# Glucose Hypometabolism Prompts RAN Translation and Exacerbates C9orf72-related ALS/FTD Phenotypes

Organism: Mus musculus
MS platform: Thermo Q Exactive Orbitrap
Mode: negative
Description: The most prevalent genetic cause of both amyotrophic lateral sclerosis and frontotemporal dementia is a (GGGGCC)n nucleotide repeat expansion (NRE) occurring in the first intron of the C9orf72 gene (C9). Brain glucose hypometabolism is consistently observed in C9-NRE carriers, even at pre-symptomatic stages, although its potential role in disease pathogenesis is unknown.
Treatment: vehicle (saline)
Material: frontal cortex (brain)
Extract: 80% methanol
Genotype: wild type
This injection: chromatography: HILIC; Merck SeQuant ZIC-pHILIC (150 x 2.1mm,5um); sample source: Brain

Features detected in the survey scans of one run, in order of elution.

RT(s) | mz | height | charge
433 | 119.039 | 5.8e4 | -
433 | 203.023 | 4.2e4 | -
433 | 151.026 | 4.1e4 | -
433 | 240.969 | 4.0e4 | -
433 | 125.900 | 3.8e4 | -
433 | 235.042 | 3.8e4 | -
433 | 349.059 | 3.1e4 | -
433 | 175.047 | 2.7e4 | -
433 | 165.030 | 2.1e4 | -
433 | 198.954 | 2.1e4 | -
433 | 326.124 | 2.1e4 | -
434 | 292.126 | 3.2e5 | 1
434 | 147.066 | 7.4e4 | -
434 | 181.009 | 7.2e4 | -
434 | 305.073 | 6.6e4 | -
434 | 106.981 | 5.1e4 | -
434 | 283.028 | 3.6e4 | -
434 | 413.057 | 2.2e4 | -
434 | 204.970 | 2.2e4 | -
435 | 352.088 | 2.8e5 | 1
435 | 334.078 | 1.5e5 | 1
435 | 223.020 | 1.2e5 | -
435 | 429.149 | 9.9e4 | 1
435 | 199.041 | 8.3e4 | -
435 | 305.023 | 6.5e4 | -
435 | 246.981 | 4.3e4 | -
435 | 351.104 | 3.8e4 | -
435 | 221.024 | 3.2e4 | -
435 | 120.996 | 2.6e4 | -
435 | 336.057 | 2.5e4 | -
437 | 197.044 | 2.3e5 | -
437 | 242.064 | 3.2e4 | -
437 | 543.203 | 2.7e4 | -
437 | 196.061 | 2.1e4 | -
438 | 149.045 | 1.9e5 | -
438 | 145.050 | 1.7e5 | -
438 | 253.031 | 1.6e5 | -
438 | 322.136 | 1.1e5 | -
438 | 209.066 | 9.5e4 | -
438 | 191.039 | 5.4e4 | -
